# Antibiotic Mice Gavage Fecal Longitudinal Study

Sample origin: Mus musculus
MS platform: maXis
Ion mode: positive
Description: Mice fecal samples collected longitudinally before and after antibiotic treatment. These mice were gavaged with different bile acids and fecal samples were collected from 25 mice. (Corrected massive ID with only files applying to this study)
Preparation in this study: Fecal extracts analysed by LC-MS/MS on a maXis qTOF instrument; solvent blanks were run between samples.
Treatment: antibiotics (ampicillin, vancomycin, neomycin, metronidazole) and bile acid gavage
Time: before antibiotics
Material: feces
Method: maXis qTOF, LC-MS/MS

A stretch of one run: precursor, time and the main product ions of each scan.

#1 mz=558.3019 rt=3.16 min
#mz	RA
556.320	34
555.325	27
531.310	20
324.192	15
300.157	12
244.094	17
243.134	49
231.116	16
230.117	15
225.125	19
215.139	100
215.106	19
214.120	14
201.121	14
200.100	20
197.130	17
192.070	13
185.127	13

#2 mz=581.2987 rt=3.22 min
#mz	RA
457.278	17
420.187	19
392.223	11
392.193	16
391.175	11
375.161	14
274.120	18
273.119	100
261.158	11
245.129	7
203.083	9
202.082	100
200.102	7
192.065	20
174.055	13
157.058	7
136.073	7
120.077	8

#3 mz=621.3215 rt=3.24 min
#mz	RA
619.350	23
540.004	44
476.249	55
464.290	55
448.253	45
431.225	33
364.174	39
363.166	93
335.169	86
272.163	26
260.196	100
216.095	35
215.142	33
198.089	23
187.144	33
136.078	29
129.102	34
120.079	23

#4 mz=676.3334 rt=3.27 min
#mz	RA
676.333	100
459.191	43
404.213	26
402.166	42
386.200	24
275.172	95
273.129	71
245.133	30
243.135	20
229.159	16
218.148	37
215.145	16
201.123	27
185.090	14
147.113	58
129.103	23
102.053	13
86.095	29

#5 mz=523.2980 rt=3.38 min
#mz	RA
442.264	26
347.231	30
343.197	19
279.128	27
258.107	100
243.133	22
234.143	23
230.112	25
215.139	55
200.141	18
187.072	34
185.168	18
185.128	27
159.079	23
143.118	22
136.077	23
129.069	31
102.056	30

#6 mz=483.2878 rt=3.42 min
#mz	RA
314.138	66
296.124	100
294.181	30
246.181	28
241.103	34
229.118	41
225.115	31
215.141	33
213.086	28
197.127	41
191.117	29
187.108	32
185.164	34
185.094	52
179.110	36
173.130	28
157.133	66
120.080	32

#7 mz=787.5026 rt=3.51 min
#mz	RA
787.502	100
487.248	3
476.189	4
410.204	5
386.659	3
301.112	5
289.166	4
271.180	5
270.147	5
263.139	6
247.073	4
244.092	3
233.157	4
213.160	5
213.123	4
205.092	3
185.165	4
175.120	6

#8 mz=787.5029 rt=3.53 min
#mz	RA
787.504	100
679.375	4
452.170	5
442.267	7
357.180	5
254.143	5
244.129	5
233.146	6
229.129	5
226.120	5
215.136	4
214.123	4
213.156	5
213.131	5
175.120	7
169.096	4
147.120	4
129.106	4

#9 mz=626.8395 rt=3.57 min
#mz	RA
624.038	19
623.037	11
579.325	12
578.318	30
577.309	100
511.280	11
480.246	18
422.240	19
315.165	18
296.196	31
216.098	14
215.138	53
214.122	13
201.122	14
197.128	25
187.144	35
173.128	10
156.078	12

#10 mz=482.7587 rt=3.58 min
#mz	RA
481.243	6
425.211	15
301.128	6
273.136	17
249.119	6
226.114	6
216.141	6
215.138	55
188.148	9
187.144	100
187.112	6
185.091	5
176.091	6
159.090	9
155.082	6
143.117	7
136.076	7
129.099	5

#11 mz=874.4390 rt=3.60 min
#mz	RA
874.433	48
613.307	32
612.308	100
595.279	59
594.296	17
578.260	20
501.277	32
496.213	21
485.247	16
484.254	17
427.231	20
399.200	43
313.188	68
300.132	33
263.138	84
214.118	63
186.125	41
169.099	16

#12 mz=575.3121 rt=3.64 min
#mz	RA
473.273	17
412.253	30
393.216	19
313.189	53
299.175	16
263.142	21
249.161	16
228.136	29
213.160	31
203.122	18
200.141	26
200.108	16
199.180	20
186.168	28
185.165	100
136.075	26
101.071	31
86.099	21

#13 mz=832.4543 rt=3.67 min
#mz	RA
832.460	100
559.273	8
500.274	14
472.280	8
446.278	9
401.207	10
344.146	7
333.184	17
314.174	13
289.145	7
263.143	9
243.137	8
235.137	7
229.168	12
228.133	12
204.088	10
173.124	8
138.058	9

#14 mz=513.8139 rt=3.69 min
#mz	RA
501.341	11
482.262	19
412.253	12
388.257	12
340.192	11
335.235	23
300.191	16
253.153	13
249.162	11
244.165	11
229.155	17
227.103	23
208.066	19
202.127	16
201.125	100
182.083	11
173.129	73
136.076	23

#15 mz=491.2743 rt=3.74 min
#mz	RA
330.154	10
258.137	10
255.106	13
234.108	12
218.143	10
213.083	13
205.101	14
199.145	42
197.126	13
169.137	13
167.081	13
146.065	16
145.062	100
143.090	10
137.090	11
136.077	15
120.082	29
116.071	17

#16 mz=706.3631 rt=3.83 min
#mz	RA
440.188	11
439.185	27
428.233	12
427.237	44
399.245	27
329.169	19
328.169	100
323.089	22
303.169	18
279.130	42
279.091	11
231.118	21
201.125	13
198.131	13
197.129	50
180.102	18
169.130	12
129.101	12

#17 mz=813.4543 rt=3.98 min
#mz	RA
810.890	21
810.393	15
804.453	17
723.411	23
610.325	21
593.308	13
592.310	55
589.300	29
576.335	32
575.330	79
452.174	14
426.230	24
392.217	19
314.154	25
313.151	100
274.184	16
242.112	87
175.119	16

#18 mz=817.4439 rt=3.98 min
#mz	RA
817.435	18
589.296	51
575.329	22
572.272	16
426.235	64
409.222	19
408.226	59
392.218	35
390.216	27
314.152	17
313.151	76
295.141	48
280.164	16
243.116	18
242.113	100
229.152	54
212.103	31
199.098	17

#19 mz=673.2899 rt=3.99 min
#mz	RA
673.289	67
550.209	3
549.207	5
548.201	21
470.257	5
469.256	22
468.250	3
381.109	3
346.177	4
345.174	15
344.171	100
343.164	36
215.138	3
157.135	2
136.076	3
120.080	2

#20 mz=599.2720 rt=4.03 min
#mz	RA
480.275	10
464.270	18
463.271	51
462.267	100
338.254	36
337.252	81
320.245	9
319.241	23
241.196	13
227.178	13
227.142	27
211.149	8
209.132	11
208.064	25
199.146	14
185.132	8
159.118	7
126.022	11

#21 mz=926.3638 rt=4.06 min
#mz	RA
596.259	5
516.287	4
514.280	3
500.286	8
499.287	25
498.288	75
496.267	4
482.279	6
481.280	18
480.277	67
479.265	4
478.262	8
464.267	6
463.269	36
462.267	100
338.256	3
337.249	12
295.098	2

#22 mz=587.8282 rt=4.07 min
#mz	RA
586.300	9
586.058	5
585.290	19
558.024	5
505.306	4
504.319	5
457.202	6
373.286	5
329.175	6
326.177	4
260.193	12
216.142	6
215.137	19
188.149	13
187.144	100
166.051	11
147.112	12
130.083	7

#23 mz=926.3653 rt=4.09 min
#mz	RA
516.307	3
500.287	4
499.292	13
498.288	56
482.281	5
481.281	18
480.279	59
478.263	6
464.272	5
463.271	29
462.267	100
462.197	4
462.143	3
460.254	3
337.250	16
319.245	3
227.139	3
116.069	3

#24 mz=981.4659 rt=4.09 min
#mz	RA
652.359	16
651.362	34
618.228	12
615.347	10
597.332	11
567.323	20
520.288	10
500.286	12
499.293	24
498.286	69
482.263	21
481.278	27
480.278	67
463.267	36
462.269	100
405.203	10
244.128	14
229.149	10

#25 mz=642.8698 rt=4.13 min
#mz	RA
642.873	27
589.297	32
426.234	31
410.207	20
409.220	29
408.224	93
390.214	21
381.218	18
313.151	56
296.131	22
295.141	92
285.159	18
272.171	24
212.103	100
195.076	25
187.145	21
184.109	33
136.075	42

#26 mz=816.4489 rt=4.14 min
#mz	RA
816.448	6
589.314	6
588.302	12
524.348	6
490.241	6
489.228	13
462.265	10
446.225	10
426.267	8
425.279	24
392.177	15
296.197	8
293.110	30
265.116	8
229.155	100
197.131	14
169.131	14
136.075	7

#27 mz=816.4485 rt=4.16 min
#mz	RA
588.297	15
489.236	23
480.279	13
463.271	9
462.264	21
426.281	13
425.275	48
392.185	13
337.246	9
296.194	12
293.112	23
243.133	9
230.158	31
229.155	100
213.157	9
212.110	8
197.131	8
169.132	10

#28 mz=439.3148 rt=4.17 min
#mz	RA
437.167	3
421.141	5
420.145	22
380.100	4
379.098	31
378.096	100
367.093	3
366.096	12
362.070	4
349.073	20
348.083	8
336.065	5
334.074	4
318.049	4
316.056	4
306.049	9
177.055	6
145.017	3

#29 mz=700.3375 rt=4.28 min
#mz	RA
700.333	61
698.321	77
576.270	44
575.255	30
574.248	27
573.246	32
457.229	12
452.177	24
451.171	63
450.171	100
303.168	21
301.149	22
277.214	17
215.143	11
213.163	11
201.119	11
183.150	23
180.104	28

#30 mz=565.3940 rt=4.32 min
#mz	RA
565.397	100
563.362	15
563.325	11
272.165	5
267.113	6
236.145	6
206.117	12
201.124	8
192.099	11
184.070	5
175.114	13
159.088	5
155.117	5
155.078	6
143.116	5
120.086	6
116.068	7
110.073	12

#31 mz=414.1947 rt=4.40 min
#mz	RA
264.123	7
258.169	4
239.175	4
226.161	4
195.117	8
191.105	20
184.136	5
177.091	9
163.074	7
158.100	5
152.079	11
151.075	100
135.084	6
126.020	6
123.084	13
121.070	6
110.072	5
109.103	6

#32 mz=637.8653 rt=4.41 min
#mz	RA
471.229	10
470.225	37
349.128	13
346.144	11
345.143	52
326.243	27
285.155	14
263.135	14
229.143	16
227.175	100
215.120	13
214.117	26
200.184	13
199.178	47
186.123	28
180.101	15
174.134	11
120.079	15

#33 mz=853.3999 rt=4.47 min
#mz	RA
853.406	18
618.248	26
617.247	82
589.243	15
588.239	43
587.239	100
559.247	22
440.185	15
439.187	63
422.159	14
390.265	12
389.264	28
372.258	25
371.256	28
353.248	24
324.091	15
323.090	70
315.132	18

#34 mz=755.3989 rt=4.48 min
#mz	RA
390.272	5
389.265	25
387.244	5
372.265	28
371.256	100
369.238	5
354.252	15
353.246	74
335.232	15
313.111	8
259.167	5
253.085	6
229.151	5
159.093	5
155.104	5
145.104	6
120.084	7
86.098	6

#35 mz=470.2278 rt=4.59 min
#mz	RA
347.149	4
346.151	18
345.141	100
344.172	4
317.150	7
201.131	5
180.102	9
179.085	4
177.127	5
169.100	5
161.134	6
157.064	7
156.078	10
147.114	8
135.092	4
133.101	5
131.087	6
110.072	6

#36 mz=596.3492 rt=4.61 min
#mz	RA
596.351	5
594.332	9
593.333	12
471.265	9
470.262	31
469.252	13
468.247	16
346.180	9
345.176	57
344.170	100
343.164	44
285.157	3
271.141	2

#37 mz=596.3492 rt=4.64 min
#mz	RA
596.351	6
594.336	19
593.330	22
472.267	4
471.273	11
470.264	33
469.259	15
468.246	14
346.181	10
345.176	54
344.171	100
343.164	45
301.111	7
254.158	4
187.143	5
180.100	5
166.085	5
136.077	3

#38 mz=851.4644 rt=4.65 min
#mz	RA
851.468	33
721.373	7
720.374	10
573.304	7
460.220	6
440.200	6
439.196	13
414.281	25
413.279	100
412.213	6
411.204	20
323.092	6
292.132	12
282.181	40
245.188	13
177.052	10
169.097	14
120.084	9

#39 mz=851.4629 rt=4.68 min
#mz	RA
851.475	37
720.375	17
692.375	10
585.213	15
442.216	10
439.195	16
414.278	23
413.271	100
411.203	19
373.276	13
355.257	16
351.082	12
303.164	10
282.187	27
245.188	22
177.053	14
169.093	30
161.057	11

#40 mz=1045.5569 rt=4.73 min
#mz	RA
1045.553	60
865.475	9
864.480	13
751.398	12
558.282	8
557.280	10
556.287	37
555.283	100
492.286	9
491.317	8
491.277	11
464.297	11
463.282	8
378.203	19
374.204	18
360.189	9
295.165	8
261.127	9

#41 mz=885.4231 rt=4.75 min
#mz	RA
885.418	11
803.468	6
620.266	15
619.260	38
465.203	8
441.194	7
373.271	7
359.201	6
355.258	14
353.099	19
283.112	6
269.169	6
268.167	8
267.169	100
250.143	6
245.124	8
217.058	5
137.058	10

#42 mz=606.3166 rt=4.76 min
#mz	RA
485.276	4
484.239	23
483.228	7
482.225	22
413.271	5
376.180	8
359.168	4
317.149	7
304.170	10
303.167	100
263.142	4
263.096	5
234.113	4
197.079	6
185.124	5
182.080	7
181.103	6
180.101	52

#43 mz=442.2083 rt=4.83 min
#mz	RA
439.185	20
353.249	5
352.089	8
351.086	18
325.107	8
308.070	15
267.169	19
264.144	6
250.140	18
224.151	5
179.068	8
177.050	5
175.039	7
151.076	11
138.058	6
137.059	100
120.080	8
105.072	5

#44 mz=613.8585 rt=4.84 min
#mz	RA
571.382	13
458.306	17
440.183	12
439.186	37
429.201	18
345.226	17
317.117	20
316.110	100
303.169	12
298.104	9
246.085	9
245.078	68
232.138	13
217.087	30
180.104	18
178.060	14
177.053	78
177.016	9

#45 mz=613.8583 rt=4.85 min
#mz	RA
571.395	14
528.265	22
440.189	12
439.191	30
430.208	14
429.199	34
411.183	11
387.185	14
345.224	18
317.118	21
316.114	89
305.188	12
245.078	72
232.140	30
217.083	24
181.105	11
180.102	55
177.055	100

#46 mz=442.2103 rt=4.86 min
#mz	RA
440.198	21
439.184	13
372.258	13
371.257	43
353.247	22
351.084	20
308.067	12
267.167	21
253.184	12
251.172	12
250.141	17
227.183	13
213.163	13
177.055	23
151.073	15
138.068	10
137.059	100
131.088	11

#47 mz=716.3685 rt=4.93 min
#mz	RA
716.370	7
566.261	7
521.238	8
401.189	8
374.245	7
332.162	19
327.128	10
311.194	8
303.166	9
246.045	7
245.128	30
229.154	10
218.138	8
217.133	100
217.095	8
210.087	8
173.127	8
166.086	9

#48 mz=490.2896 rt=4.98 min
#mz	RA
263.146	4
262.142	7
236.153	5
235.154	14
234.147	100
229.154	6
201.133	4
189.121	5
173.132	3
166.101	3
165.092	3
163.112	3
159.092	3
149.097	8
121.054	3
117.075	5
116.071	34
86.095	18

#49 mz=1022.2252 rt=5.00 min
#mz	RA
819.585	8
818.584	29
817.580	47
410.298	5
409.293	20
393.292	3
392.286	15
391.282	53
375.280	4
374.275	26
373.272	100
356.265	9
355.261	35

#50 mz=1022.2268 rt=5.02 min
#mz	RA
819.586	9
818.583	25
817.578	42
799.567	3
410.299	3
409.294	18
392.288	14
391.282	54
375.278	4
374.276	29
373.272	100
357.265	2
356.265	8
355.261	35

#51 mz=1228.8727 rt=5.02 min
#mz	RA
819.584	4
818.581	14
817.577	23
410.296	3
409.292	10
392.285	12
391.282	38
375.278	5
374.275	31
373.271	100
356.265	10
355.261	34

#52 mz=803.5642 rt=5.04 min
#mz	RA
377.270	6
374.272	5
373.275	9
361.258	2
360.262	9
359.256	43
357.256	2
356.262	7
355.263	13
343.257	3
342.250	27
341.247	100
337.250	2
323.236	6
263.141	2
245.150	2
231.136	2

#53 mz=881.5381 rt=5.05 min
#mz	RA
455.274	6
415.321	7
392.282	8
391.280	11
376.274	5
375.283	23
374.276	42
373.274	100
358.280	14
357.277	91
356.264	26
355.261	89
351.090	7
345.283	5
338.250	5
337.259	14
239.127	6
177.053	6

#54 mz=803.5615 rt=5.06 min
#mz	RA
395.285	9
377.269	6
376.209	4
374.277	5
373.271	17
360.260	12
359.256	48
357.278	4
356.252	5
355.262	26
343.252	4
342.249	24
342.207	4
341.246	100
341.185	4
337.251	6
323.238	8
181.044	4

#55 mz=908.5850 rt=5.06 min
#mz	RA
577.260	5
504.317	3
502.309	4
501.306	11
500.301	26
484.285	5
483.296	10
482.292	27
480.310	4
468.285	4
466.281	5
465.283	30
464.281	100
464.227	8
374.283	4
373.268	5
277.218	3
276.129	3

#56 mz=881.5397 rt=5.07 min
#mz	RA
473.259	5
439.177	6
431.276	5
391.278	11
375.294	9
374.279	24
373.272	100
362.190	6
358.272	7
357.279	35
356.261	16
355.261	62
339.268	6
337.247	10
263.141	8
239.139	13
235.169	6
187.139	6

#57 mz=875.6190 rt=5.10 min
#mz	RA
541.315	9
515.319	9
512.270	7
432.320	25
431.314	100
415.305	8
415.211	8
414.311	14
413.303	40
395.307	12
389.262	8
384.336	7
373.270	24
355.261	19
353.248	10
335.234	7
297.244	8
159.096	7

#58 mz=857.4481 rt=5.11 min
#mz	RA
816.418	22
634.837	13
613.324	14
518.280	18
517.280	34
516.282	100
446.220	29
411.297	15
386.245	13
385.239	34
373.272	15
357.243	13
333.141	52
279.233	18
272.160	14
243.133	13
204.098	88
133.063	34

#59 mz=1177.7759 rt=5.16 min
#mz	RA
817.575	2
407.292	2
392.290	5
391.283	23
374.276	8
373.273	20
355.261	6
280.235	18
279.230	100
277.219	2
261.216	2
137.132	3

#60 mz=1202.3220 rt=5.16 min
#mz	RA
819.581	10
818.582	45
817.578	58
771.488	5
769.487	23
687.533	5
392.287	14
391.280	64
389.268	10
387.239	5
383.186	10
374.270	7
373.272	25
355.266	5
319.222	6
301.218	9
280.233	22
279.228	100

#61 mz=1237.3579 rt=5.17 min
#mz	RA
841.570	11
840.566	46
840.489	9
839.561	100
820.583	9
819.581	30
818.578	74
817.576	91
434.295	8
432.274	10
431.276	39
426.319	29
395.289	10
392.288	17
391.283	56
374.270	8
373.272	42
355.264	9

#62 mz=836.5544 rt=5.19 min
#mz	RA
632.914	2
432.277	15
431.274	100
429.258	3
427.320	6
426.319	12
407.277	3
395.293	3
392.287	3
391.285	10
389.268	2
373.273	7
355.259	3

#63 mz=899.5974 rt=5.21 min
#mz	RA
493.314	12
492.309	33
491.309	100
491.181	4
489.310	5
488.240	4
474.304	16
473.295	28
429.219	8
396.298	4
381.315	4
379.295	6
377.285	5
373.271	6
355.264	10
256.169	4
255.169	8
130.084	6

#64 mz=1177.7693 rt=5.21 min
#mz	RA
392.293	2
391.281	12
389.262	3
374.277	6
373.271	26
357.266	2
356.251	2
355.262	3
280.232	20
280.189	3
279.231	100

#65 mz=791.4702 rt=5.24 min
#mz	RA
431.281	10
429.248	7
395.300	8
386.191	7
383.186	11
381.291	8
380.303	28
379.295	31
361.282	19
320.222	13
319.223	23
302.216	24
301.213	100
301.153	10
279.230	11
223.129	8
213.095	8
159.087	11

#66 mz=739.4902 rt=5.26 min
#mz	RA
381.312	4
380.301	17
379.296	100
379.235	3
362.287	18
361.285	84
345.253	3
344.256	13
338.207	2
290.216	4
275.198	2
273.184	2
255.171	2
245.195	2
175.117	2

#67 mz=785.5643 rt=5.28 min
#mz	RA
381.299	3
380.296	21
379.294	100
362.288	15
361.283	56
344.255	5
279.233	2

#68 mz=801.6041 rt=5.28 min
#mz	RA
423.323	3
405.307	4
381.300	4
380.298	32
379.294	100
373.272	2
365.318	3
363.294	3
362.288	11
361.284	62
344.257	6
290.207	2

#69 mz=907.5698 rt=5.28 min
#mz	RA
445.298	2
381.298	3
380.297	22
380.247	2
379.293	100
379.248	7
373.276	3
365.318	4
362.289	8
361.286	25
302.068	3
301.209	2
177.056	3

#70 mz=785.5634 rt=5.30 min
#mz	RA
381.305	4
380.299	21
379.295	100
365.316	2
363.286	2
362.285	8
361.285	53
344.252	4
290.209	2
279.231	4

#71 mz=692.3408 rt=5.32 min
#mz	RA
480.279	6
462.259	12
380.298	21
379.295	100
378.151	6
373.278	12
371.253	5
362.282	7
361.288	13
245.118	5
204.093	8
187.139	5
179.073	5
159.092	23
147.113	7
131.072	7
130.066	30
120.081	9

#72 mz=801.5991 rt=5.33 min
#mz	RA
476.187	7
395.286	12
391.280	8
380.295	14
379.295	100
374.273	9
373.268	17
362.287	25
361.284	62
356.269	9
355.266	19
344.253	12
313.176	15
303.187	7
279.248	7
279.224	9
177.059	8
110.070	7

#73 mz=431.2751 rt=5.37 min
#mz	RA
431.275	100
429.267	16
429.230	10
414.232	9
355.267	8
293.211	11
272.207	8
253.196	8
235.124	17
227.174	10
195.119	8
146.111	11
139.111	8
139.089	10
134.028	8
131.086	19
123.118	9
105.070	13

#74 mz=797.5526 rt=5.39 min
#mz	RA
391.279	3
390.271	5
389.266	16
387.253	4
385.236	2
375.278	2
374.277	14
373.272	63
372.259	2
371.255	8
357.269	3
356.265	23
355.261	100
353.246	8
337.251	6
319.239	4
247.168	3
245.152	3
